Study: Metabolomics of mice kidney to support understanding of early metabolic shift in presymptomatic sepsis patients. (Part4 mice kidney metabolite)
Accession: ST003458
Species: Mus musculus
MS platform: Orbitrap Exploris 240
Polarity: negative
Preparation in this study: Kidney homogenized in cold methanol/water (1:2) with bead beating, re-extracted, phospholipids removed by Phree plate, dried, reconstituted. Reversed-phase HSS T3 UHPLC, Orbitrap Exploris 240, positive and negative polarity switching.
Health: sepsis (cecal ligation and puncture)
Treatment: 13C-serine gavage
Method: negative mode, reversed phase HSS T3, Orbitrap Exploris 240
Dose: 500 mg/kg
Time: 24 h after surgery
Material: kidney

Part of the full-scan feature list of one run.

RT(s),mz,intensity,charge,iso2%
335,253.968,1.0e5,-,-
335,345.178,9.8e4,-,-
335,395.170,9.7e4,-,-
335,421.927,8.6e4,-,-
335,301.933,8.4e4,-,-
335,315.168,7.9e4,-,-
335,280.041,7.6e4,-,-
335,408.176,7.6e4,-,-
335,442.052,7.0e4,-,-
335,464.045,6.8e4,-,-
335,186.934,6.7e4,-,-
335,575.006,6.7e4,-,-
335,297.978,6.6e4,-,-
335,316.964,6.4e4,-,-
335,473.187,6.2e4,-,-
335,189.940,6.2e4,-,-
335,256.973,5.8e4,-,-
335,383.151,5.6e4,-,-
335,382.062,5.6e4,-,-
335,282.007,5.0e4,-,-
335,293.939,4.9e4,-,-
335,141.936,4.9e4,-,-
335,337.957,4.7e4,-,-
335,503.151,4.5e4,-,-
335,749.939,4.4e4,-,-
335,376.046,4.2e4,-,-
335,263.996,4.2e4,-,-
336,496.055,2.9e5,-,-
336,244.130,2.3e5,-,-
336,501.079,2.2e5,-,-
336,254.976,1.7e5,-,-
336,312.951,1.6e5,-,-
336,361.105,1.5e5,-,-
336,367.961,1.5e5,-,-
336,302.172,1.4e5,-,-
336,377.989,1.1e5,-,-
336,322.980,9.8e4,-,-
336,441.045,9.0e4,-,-
336,314.948,7.7e4,-,-
336,359.194,7.7e4,-,-
336,503.076,7.3e4,-,-
336,326.992,6.3e4,-,-
336,308.007,5.3e4,-,-
336,346.162,5.2e4,-,-
336,287.949,4.9e4,-,-
336,457.904,4.5e4,-,-
336,298.965,2.8e5,-,-
336,382.006,2.4e5,1,35
336,376.981,1.6e5,-,-
336,288.937,1.3e5,-,-
336,371.977,1.0e5,-,-
336,354.999,1.0e5,-,-
336,455.932,9.4e4,-,-
336,300.963,8.6e4,-,-
336,532.032,8.5e4,-,-
336,422.987,8.3e4,-,-
336,290.934,8.3e4,-,-
336,306.999,7.6e4,-,-
336,321.972,7.5e4,-,-
336,373.973,7.3e4,-,-
336,366.952,7.2e4,-,-
336,324.913,6.4e4,-,-
336,630.866,6.3e4,-,-
336,188.987,5.4e4,-,-
337,286.177,1.9e5,-,-
337,158.908,5.9e4,-,-
337,400.170,5.7e4,-,-
337,326.911,5.5e4,-,-
338,258.146,2.1e5,1,-
338,123.902,1.0e5,-,-
338,134.988,6.9e4,-,-
338,511.793,6.1e4,-,-
338,568.310,4.3e4,-,-
338,137.899,2.8e5,-,-
338,207.931,2.0e5,-,-
338,170.833,1.5e5,-,-
338,197.902,1.5e5,-,-
338,325.990,1.2e5,-,-
338,346.047,1.0e5,-,-
338,327.986,7.2e4,-,-
338,223.902,6.7e4,-,-
338,133.907,6.1e4,-,-
338,304.097,4.5e4,-,-
339,187.861,1.3e5,-,-
339,256.955,1.1e5,-,-
339,163.847,9.8e4,-,-
339,189.858,9.5e4,-,-
339,336.018,8.5e4,-,-
339,432.003,7.9e4,-,-
339,148.879,7.1e4,-,-
339,174.829,4.3e4,-,-
339,165.844,4.3e4,-,-
339,210.950,4.1e4,-,-
340,293.114,1.9e5,-,-
340,238.858,9.9e4,-,-
340,172.830,8.8e4,-,-
340,193.877,8.3e4,-,-
340,288.157,6.4e4,-,-
340,267.074,1.4e5,-,-
340,317.126,1.1e5,-,-
